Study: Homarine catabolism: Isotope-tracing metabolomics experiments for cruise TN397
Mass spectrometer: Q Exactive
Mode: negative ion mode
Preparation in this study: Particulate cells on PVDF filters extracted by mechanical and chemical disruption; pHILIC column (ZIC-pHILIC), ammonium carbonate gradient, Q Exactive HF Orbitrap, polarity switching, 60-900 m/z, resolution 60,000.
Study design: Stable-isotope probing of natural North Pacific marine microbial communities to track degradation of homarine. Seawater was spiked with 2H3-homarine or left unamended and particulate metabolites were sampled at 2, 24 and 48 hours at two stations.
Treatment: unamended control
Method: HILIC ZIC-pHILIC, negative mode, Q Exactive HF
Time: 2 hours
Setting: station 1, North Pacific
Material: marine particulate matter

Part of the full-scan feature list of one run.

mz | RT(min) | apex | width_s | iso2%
118.0400 | 21.88 | 6.8e5 | 55 | -
93.0083 | 21.88 | 6.8e5 | 18 | -
124.0506 | 21.88 | 6.7e5 | 61 | -
123.0553 | 21.88 | 6.6e5 | 54 | -
108.0192 | 21.88 | 6.4e5 | 25 | -
105.0447 | 21.89 | 9.7e5 | 42 | -
80.9640 | 22.06 | 9.8e5 | 64 | -
90.9702 | 22.11 | 2.5e6 | 18 | -
96.9590 | 22.11 | 2.2e6 | 7 | -
61.9871 | 22.11 | 1.3e6 | 8 | -
61.0167 | 22.13 | 1.0e6 | 7 | -
61.0175 | 22.13 | 7.2e5 | 5 | -
96.9686 | 22.14 | 1.4e6 | 11 | -
120.0556 | 22.17 | 7.7e5 | 23 | -
61.9871 | 22.20 | 1.1e6 | 7 | -
86.0236 | 22.23 | 7.5e5 | 41 | -
98.0236 | 22.23 | 6.6e5 | 33 | -
92.0243 | 22.25 | 1.7e6 | 85 | -
66.0085 | 22.25 | 1.2e6 | 25 | -
81.0446 | 22.26 | 9.3e5 | 24 | -
80.9640 | 22.28 | 8.4e5 | 14 | -
90.9702 | 22.29 | 2.2e6 | 9 | -
61.9871 | 22.29 | 1.0e6 | 13 | -
93.0083 | 22.36 | 6.7e5 | 8 | -
76.9868 | 22.37 | 1.9e6 | 4 | -
120.0556 | 22.37 | 8.6e5 | 32 | -
96.9589 | 22.40 | 1.4e6 | 4 | -
96.9686 | 22.45 | 1.2e6 | 11 | -
76.9868 | 22.50 | 1.9e6 | 4 | -
92.0243 | 22.50 | 1.6e6 | 14 | -
61.0166 | 22.54 | 9.5e5 | 5 | -
61.9871 | 22.56 | 1.3e6 | 12 | -
80.9640 | 22.56 | 1.2e6 | 31 | -
156.0116 | 22.57 | 8.7e6 | 840 | -
96.9686 | 22.57 | 1.3e6 | 18 | -
81.0446 | 22.62 | 8.7e5 | 21 | -
97.0396 | 22.62 | 8.1e5 | 41 | -
124.0506 | 22.62 | 7.2e5 | 28 | -
83.0239 | 22.63 | 5.3e6 | 79 | -
65.0133 | 22.63 | 3.0e6 | 76 | -
68.0130 | 22.63 | 2.3e6 | 78 | -
92.0243 | 22.63 | 1.9e6 | 20 | -
82.0287 | 22.63 | 1.3e6 | 45 | -
95.0239 | 22.63 | 1.1e6 | 21 | -
105.0447 | 22.63 | 9.5e5 | 25 | -
86.0236 | 22.63 | 8.9e5 | 14 | -
107.0240 | 22.63 | 8.9e5 | 80 | -
108.0192 | 22.63 | 8.7e5 | 9 | -
93.0083 | 22.63 | 7.7e5 | 24 | -
98.0236 | 22.63 | 7.0e5 | 16 | -
65.9973 | 22.63 | 6.7e5 | 6 | -
61.9871 | 22.71 | 1.1e6 | 8 | -
81.0446 | 22.71 | 7.5e5 | 7 | -
76.9868 | 22.73 | 2.3e6 | 6 | -
61.0166 | 22.73 | 1.3e6 | 7 | -
73.0157 | 22.73 | 7.9e5 | 13 | -
61.0174 | 22.76 | 8.0e5 | 7 | -
95.0239 | 22.77 | 9.0e5 | 8 | -
76.9868 | 22.94 | 1.4e6 | 4 | -
61.9871 | 22.96 | 8.6e5 | 6 | -
80.9640 | 22.97 | 7.9e5 | 10 | -
61.0166 | 23.07 | 9.8e5 | 7 | -
132.9833 | 23.21 | 8.8e5 | 76 | -
80.9640 | 23.23 | 6.9e5 | 12 | -
76.9902 | 23.29 | 6.5e5 | 40 | -
61.9871 | 23.30 | 7.1e5 | 7 | -
74.9926 | 23.32 | 4.1e6 | 472 | -
61.0166 | 23.42 | 8.7e5 | 4 | -
61.9871 | 23.42 | 6.8e5 | 6 | -
98.0236 | 23.60 | 7.5e5 | 18 | -
136.0506 | 23.63 | 8.5e5 | 17 | -
61.9871 | 23.69 | 7.9e5 | 9 | -
96.9686 | 23.76 | 1.2e6 | 54 | -
61.9871 | 23.76 | 7.9e5 | 4 | -
99.0188 | 23.77 | 6.9e5 | 9 | -
61.9871 | 23.82 | 9.2e5 | 6 | -
97.0396 | 23.86 | 6.7e5 | 31 | -
75.0075 | 23.88 | 7.9e5 | 16 | -
98.0236 | 23.91 | 1.1e6 | 16 | -
107.0240 | 23.92 | 8.8e5 | 29 | -
111.0189 | 23.95 | 6.4e5 | 5 | -
74.0235 | 23.97 | 9.6e5 | 25 | -
96.9686 | 23.99 | 1.3e6 | 29 | -
97.0396 | 23.99 | 7.5e5 | 13 | -
75.0075 | 24.02 | 8.5e5 | 6 | -
92.0242 | 24.03 | 1.2e6 | 38 | -
107.0239 | 24.03 | 1.0e6 | 10 | -
90.9702 | 24.14 | 4.0e6 | 158 | -
132.9833 | 24.14 | 7.7e5 | 7 | -
73.0157 | 24.19 | 9.4e5 | 19 | -
107.0241 | 24.20 | 9.1e5 | 7 | -
111.0189 | 24.22 | 7.6e5 | 19 | -
61.9871 | 24.25 | 1.0e6 | 37 | -
108.0192 | 24.25 | 7.7e5 | 41 | -
92.0242 | 24.26 | 1.2e6 | 12 | -
75.0075 | 24.26 | 9.5e5 | 13 | -
97.0395 | 24.26 | 7.9e5 | 18 | -
73.0157 | 24.26 | 7.5e5 | 7 | -
75.0075 | 24.34 | 8.6e5 | 6 | -
96.9686 | 24.34 | 8.6e5 | 6 | -
132.9833 | 24.34 | 7.5e5 | 9 | -
61.0167 | 24.35 | 7.6e5 | 5 | -
111.0188 | 24.37 | 7.4e5 | 7 | -
108.0191 | 24.37 | 6.8e5 | 4 | -
73.0157 | 24.42 | 9.4e5 | 6 | -
94.9794 | 24.42 | 9.2e5 | 41 | -
80.9640 | 24.43 | 1.3e6 | 96 | -
75.0075 | 24.43 | 1.0e6 | 13 | -
107.0239 | 24.45 | 1.4e6 | 12 | -
95.0239 | 24.45 | 1.3e6 | 78 | -
111.0189 | 24.45 | 9.4e5 | 10 | -
66.0085 | 24.45 | 8.9e5 | 72 | -
108.0192 | 24.45 | 8.9e5 | 35 | -
97.0396 | 24.45 | 8.6e5 | 9 | -
91.0290 | 24.51 | 1.9e6 | 91 | -
96.0079 | 24.51 | 7.7e5 | 43 | -
109.0396 | 24.52 | 3.9e6 | 91 | -
92.0242 | 24.52 | 1.3e6 | 21 | -
121.0396 | 24.52 | 6.6e5 | 30 | -
73.0157 | 24.54 | 1.0e6 | 20 | -
97.0396 | 24.54 | 8.9e5 | 6 | -
82.0286 | 24.60 | 1.1e6 | 69 | -
75.0075 | 24.62 | 9.9e5 | 18 | -
97.0396 | 24.62 | 8.2e5 | 5 | -
96.9686 | 24.62 | 7.9e5 | 10 | -
121.0396 | 24.63 | 6.9e5 | 8 | -
97.0396 | 24.74 | 9.7e5 | 19 | -
111.0189 | 24.74 | 9.2e5 | 16 | -
65.9973 | 24.74 | 7.5e5 | 72 | -
83.0239 | 24.75 | 5.7e6 | 86 | -
68.0130 | 24.75 | 3.9e6 | 77 | -
98.0236 | 24.75 | 1.9e6 | 63 | -
86.0236 | 24.75 | 1.4e6 | 83 | -
92.0242 | 24.75 | 1.4e6 | 17 | -
107.0239 | 24.75 | 1.3e6 | 23 | -
148.0507 | 24.75 | 9.9e5 | 92 | -
61.0166 | 24.75 | 7.3e5 | 6 | -
61.9871 | 24.77 | 1.1e6 | 10 | -
74.0235 | 24.86 | 1.3e6 | 59 | -
96.0079 | 24.86 | 7.6e5 | 27 | -
107.0239 | 24.88 | 1.1e6 | 3 | -
61.0166 | 24.88 | 6.7e5 | 6 | -
65.0133 | 24.89 | 1.5e6 | 79 | -
136.0506 | 24.89 | 1.4e6 | 80 | -
99.0188 | 24.89 | 1.1e6 | 69 | -
61.9871 | 24.94 | 8.1e5 | 5 | -
92.0242 | 24.95 | 1.2e6 | 3 | -
107.0240 | 24.95 | 1.1e6 | 8 | -
75.0076 | 24.95 | 9.8e5 | 5 | -
94.9794 | 24.95 | 7.8e5 | 4 | -
69.0082 | 24.95 | 7.4e5 | 71 | -
